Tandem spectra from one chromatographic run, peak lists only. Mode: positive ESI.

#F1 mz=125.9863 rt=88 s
m/z,norm. int.
84.959,1000
89.011,103
92.027,100
89.931,98
106.981,90
110.030,84
80.058,75
85.116,75
84.044,71
83.049,61
98.998,61
97.064,54
90.903,50
98.866,46

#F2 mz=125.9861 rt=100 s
m/z,norm. int.
84.959,1000
97.064,119
110.021,97
120.980,97
125.987,93
85.027,86
99.003,84
86.953,78
99.079,78
108.044,78
107.090,76
88.928,64
110.089,60
110.975,60

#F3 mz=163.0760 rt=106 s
m/z,norm. int.
105.034,1000
84.959,958
163.073,575
116.972,222
133.015,137
84.940,131
117.015,119
100.933,115
100.026,109
128.988,106
145.075,106
89.942,103
136.949,103
122.024,100

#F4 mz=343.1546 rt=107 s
m/z,norm. int.
163.076,1000
105.033,610
86.096,202
315.033,101
323.173,101
123.083,97
167.020,85
152.980,83
217.995,83
164.089,81
99.043,78
164.980,78
212.960,78
265.791,78

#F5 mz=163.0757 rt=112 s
m/z,norm. int.
84.959,1000
163.076,890
105.033,407
116.972,266
134.044,172
81.008,162
130.952,155
93.020,141
81.068,138
120.051,138
79.053,128
102.974,121
120.082,121
115.944,110

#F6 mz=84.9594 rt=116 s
m/z,norm. int.
84.961,1000
85.083,184

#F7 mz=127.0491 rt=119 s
m/z,norm. int.
127.048,1000
84.959,775
89.942,104
98.978,95
101.026,93
99.043,88
102.976,83
86.097,76
109.064,76
81.033,69
110.059,69
81.068,67
97.990,67
82.066,51

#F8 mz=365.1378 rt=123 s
m/z,norm. int.
365.139,1000
281.145,112
228.061,110
319.877,108
361.002,105
158.909,101
313.093,96
189.043,84
246.031,84
329.170,84
298.156,82
311.158,80
99.046,75
295.165,75

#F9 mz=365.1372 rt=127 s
m/z,norm. int.
365.139,1000
132.104,152
233.088,99
132.041,82
221.123,82
112.111,73
233.034,73
273.044,71
220.106,69
329.168,69
296.070,68
116.070,66
262.147,64
310.146,62

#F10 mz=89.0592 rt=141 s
m/z,norm. int.
89.061,1000
87.004,169

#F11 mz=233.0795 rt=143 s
m/z,norm. int.
233.083,1000
84.959,254
190.964,160
196.100,157
144.958,136
131.934,134
193.005,114
169.018,108
215.020,108
113.961,95
162.969,95
197.000,95
163.026,91
188.065,88

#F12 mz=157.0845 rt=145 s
m/z,norm. int.
157.085,1000
97.068,111
126.043,108
93.022,101
100.991,91
139.062,89
97.025,87
151.964,84
143.029,79
150.024,79
95.012,72
142.967,72
74.977,65
146.996,65

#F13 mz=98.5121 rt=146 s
m/z,norm. int.
82.037,1000
94.027,833
96.000,467

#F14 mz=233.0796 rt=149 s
m/z,norm. int.
233.078,1000
86.095,195
155.083,154
84.958,138
211.011,133
121.073,120
162.013,120
223.051,118
90.945,115
167.068,115
126.092,113
147.116,113
130.085,110
214.109,110

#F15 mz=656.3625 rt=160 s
m/z,norm. int.
385.210,1000
656.360,240
288.154,230
171.112,202
486.256,156
191.101,113
126.056,98
487.256,83
199.109,79
325.190,76
386.209,73
143.120,59
195.114,57
567.319,49

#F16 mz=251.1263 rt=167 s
m/z,norm. int.
251.126,1000
193.062,45
145.088,44
170.082,42
133.080,41
216.099,39
177.051,38
232.120,37
207.110,36
120.081,35
165.137,33
147.066,33
222.091,32
232.075,30

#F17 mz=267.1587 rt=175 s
m/z,norm. int.
267.160,1000
119.087,206
99.043,185
173.092,163
189.128,157
120.080,155
144.056,128
141.093,126
165.097,126
81.072,125
115.055,122
105.072,120
249.148,115
152.108,109

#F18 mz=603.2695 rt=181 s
m/z,norm. int.
415.166,1000
227.062,474
245.072,434
263.081,386
416.172,255
209.049,141
433.170,74
168.064,70
153.023,67
151.039,57
186.077,56
264.082,51
246.075,50
138.055,48

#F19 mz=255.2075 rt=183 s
m/z,norm. int.
237.198,1000
255.209,513
238.199,161
123.091,106
207.186,80
209.200,68
137.105,50
110.084,49
165.143,46
193.171,45

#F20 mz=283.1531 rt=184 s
m/z,norm. int.
283.153,1000
107.049,189
84.080,132
97.063,129
133.096,124
263.210,124
249.157,110
125.064,106
79.055,104
281.159,101
127.075,100
177.129,95
273.697,86
165.096,83

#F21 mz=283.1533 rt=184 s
m/z,norm. int.
283.151,1000
99.044,160
175.111,157
207.138,146
105.035,139
83.049,132
95.048,130
96.042,128
149.104,123
207.057,123
94.070,119
108.053,117
130.086,116
139.077,114

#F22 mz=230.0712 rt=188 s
m/z,norm. int.
105.034,1000
150.064,991
149.059,465
215.025,353
106.037,300
230.069,211
179.002,187
197.014,180
212.099,161
163.028,108
207.055,71
160.993,67
95.047,59
215.125,55

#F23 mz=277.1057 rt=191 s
m/z,norm. int.
277.102,1000
146.059,220
260.198,163
137.047,125
162.128,118
245.133,116
165.991,104
219.059,104
261.200,104
275.133,102
181.087,101
153.099,99
228.075,95
228.997,93

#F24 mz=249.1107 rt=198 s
m/z,norm. int.
249.113,1000
207.097,436
139.111,321
109.102,316
236.121,280
197.017,275
124.005,220
212.090,206
177.079,202
109.071,183
233.067,183
131.003,179
131.092,179
179.033,179

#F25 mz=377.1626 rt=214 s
m/z,norm. int.
258.102,1000
197.013,190
179.002,146
197.083,128
160.992,119
206.090,85
105.034,76
215.023,71
295.086,48
259.104,43
277.073,31

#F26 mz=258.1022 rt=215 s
m/z,norm. int.
163.076,1000
164.080,812
105.033,575
215.024,276
197.013,273
197.083,236
258.104,236
117.092,193
160.992,173
206.090,149
118.095,143
179.003,123
106.037,115
240.131,85

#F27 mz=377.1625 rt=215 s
m/z,norm. int.
258.102,1000
179.002,179
197.083,139
206.088,135
295.088,128
160.992,112
197.012,106
259.107,71
105.033,65
215.024,51
375.304,40
357.267,37
375.222,33
313.097,31

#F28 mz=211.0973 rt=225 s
m/z,norm. int.
149.061,1000
105.033,689
86.095,119
147.119,104
200.129,81
139.076,74
183.096,74
99.043,71
149.016,70
152.047,67
154.130,67
81.072,63
166.975,62
183.148,62

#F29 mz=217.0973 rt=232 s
m/z,norm. int.
217.095,1000
105.033,298
128.988,221
202.083,163
165.005,142
119.991,135
84.962,118
92.898,118
178.095,118
189.074,118
120.936,114
164.107,114
153.017,111
115.075,104

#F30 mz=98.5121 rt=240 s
m/z,norm. int.
96.007,1000
87.005,848
96.031,261
85.021,130

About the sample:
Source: Homo sapiens
Mass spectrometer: maXis
Study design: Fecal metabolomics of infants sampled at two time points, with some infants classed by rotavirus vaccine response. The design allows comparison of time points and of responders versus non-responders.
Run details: material: stool; clinical group: rotavirus vaccine responder; recent antibiotic use: <6 months; extract: ethanol extraction
Title: CMI - UVA Fecal Metabolomics 10.11.2018
